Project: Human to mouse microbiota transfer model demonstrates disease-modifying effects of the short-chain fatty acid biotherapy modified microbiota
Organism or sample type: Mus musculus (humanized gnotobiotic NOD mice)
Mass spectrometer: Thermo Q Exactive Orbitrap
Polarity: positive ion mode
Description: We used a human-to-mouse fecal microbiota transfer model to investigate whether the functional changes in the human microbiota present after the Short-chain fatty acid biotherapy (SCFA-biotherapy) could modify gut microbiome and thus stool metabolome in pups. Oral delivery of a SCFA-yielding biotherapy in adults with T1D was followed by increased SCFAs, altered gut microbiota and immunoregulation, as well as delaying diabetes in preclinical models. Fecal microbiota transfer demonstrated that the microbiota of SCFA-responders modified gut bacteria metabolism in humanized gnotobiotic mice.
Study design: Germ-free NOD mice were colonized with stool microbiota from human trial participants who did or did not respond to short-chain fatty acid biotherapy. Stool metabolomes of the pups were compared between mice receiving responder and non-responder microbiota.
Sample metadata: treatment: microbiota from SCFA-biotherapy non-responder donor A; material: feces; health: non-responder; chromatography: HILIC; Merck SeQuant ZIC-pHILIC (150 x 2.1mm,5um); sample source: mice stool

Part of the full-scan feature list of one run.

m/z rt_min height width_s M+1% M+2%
321.0755 11.22 1.5e6 15 - -
118.0776 11.22 1.4e6 4 - -
385.1608 11.22 1.2e6 74 - -
245.1863 11.22 1.1e6 15 - -
275.1604 11.22 1.1e6 32 - -
128.0708 11.24 4.8e6 38 - -
190.0715 11.24 1.1e6 25 - -
322.1495 11.24 1.1e6 39 - -
204.0330 11.25 4.3e6 16 - -
265.1552 11.25 3.1e6 15 - -
180.0871 11.25 2.1e6 23 - -
266.1602 11.25 1.3e6 41 - -
289.1056 11.25 1.1e6 7 - -
254.1245 11.25 1.1e6 48 - -
387.1868 11.25 1.1e6 20 - -
191.1165 11.25 1.1e6 15 - -
288.0895 11.25 1.0e6 25 - -
256.1299 11.27 3.2e6 35 - -
253.1187 11.27 2.9e6 31 - -
195.1134 11.27 2.7e6 15 - -
333.1550 11.27 2.2e6 14 - -
165.1027 11.27 1.7e6 13 - -
343.1985 11.27 1.3e6 17 - -
284.1492 11.27 1.1e6 49 - -
374.1577 11.28 4.7e6 55 - -
188.1034 11.28 4.0e6 17 - -
236.1287 11.28 3.4e6 14 - -
238.1290 11.28 2.5e6 16 - -
282.1087 11.28 2.0e6 24 - -
194.1181 11.28 1.9e6 22 - -
211.0947 11.28 1.5e6 11 - -
245.1246 11.28 1.2e6 17 - -
271.1286 11.30 3.1e6 41 - -
255.0863 11.30 1.2e6 25 - -
272.1359 11.31 4.6e6 16 - -
294.1815 11.31 4.6e6 17 - -
322.1885 11.31 4.2e6 21 26 -
158.0928 11.31 3.1e6 13 - -
280.1655 11.31 1.2e6 18 - -
370.1860 11.31 1.0e6 9 - -
359.2407 11.33 4.0e6 23 - -
191.1033 11.33 3.7e6 28 - -
264.0867 11.33 2.1e6 17 - -
245.1612 11.33 2.1e6 14 - -
281.1448 11.33 1.6e6 33 - -
468.1717 11.33 1.5e6 19 - -
172.0973 11.33 1.0e6 49 - -
216.0984 11.34 4.6e6 35 - -
182.0931 11.34 2.2e6 15 - -
369.1655 11.34 1.5e6 20 - -
322.1290 11.34 1.4e6 44 - -
342.1187 11.34 1.1e6 28 - -
435.1705 11.34 1.1e6 19 - -
376.1602 11.34 1.0e6 23 - -
296.0742 11.36 3.3e6 18 - -
198.0877 11.36 2.4e6 15 - -
104.0530 11.36 2.0e6 12 - -
291.1070 11.36 1.7e6 35 - -
375.2240 11.36 1.4e6 22 - -
357.1646 11.37 5.0e6 28 - -
156.0725 11.37 4.9e6 14 - -
243.0979 11.37 2.5e6 31 - -
389.2513 11.37 1.4e6 23 - -
368.1533 11.37 1.4e6 41 - -
240.1090 11.37 1.3e6 34 - -
264.1448 11.37 1.1e6 45 - -
341.1699 11.39 2.1e6 27 - -
433.1823 11.39 1.5e6 15 - -
367.1499 11.40 2.1e6 57 - -
251.1396 11.40 2.0e6 23 - -
385.2560 11.40 1.2e6 26 - -
430.1576 11.40 1.2e6 30 - -
180.1241 11.40 1.2e6 14 - -
356.1340 11.40 1.1e6 51 - -
348.1284 11.40 1.0e6 21 - -
277.1184 11.42 4.3e6 16 - -
410.1307 11.42 4.1e6 15 23 -
331.1000 11.42 2.1e6 55 - -
273.1568 11.42 1.4e6 22 - -
358.1694 11.42 1.1e6 14 - -
361.2450 11.43 2.2e6 35 - -
357.2109 11.43 2.1e6 15 - -
344.0923 11.43 1.5e6 18 - -
241.1068 11.43 1.3e6 51 - -
252.1230 11.43 1.2e6 52 - -
372.1646 11.43 1.0e6 17 - -
186.0880 11.45 2.8e6 15 - -
266.1022 11.45 2.5e6 24 - -
391.1887 11.45 1.9e6 27 - -
314.1727 11.45 1.8e6 19 - -
307.1028 11.45 1.4e6 30 - -
415.1721 11.45 1.3e6 38 - -
285.1568 11.45 1.1e6 18 - -
396.1848 11.45 1.1e6 18 - -
279.1286 11.45 1.0e6 10 - -
344.1691 11.46 2.7e6 38 - -
286.1420 11.46 2.4e6 21 - -
182.1027 11.46 1.5e6 16 - -
336.1922 11.46 1.2e6 21 - -
351.1308 11.46 1.2e6 18 - -
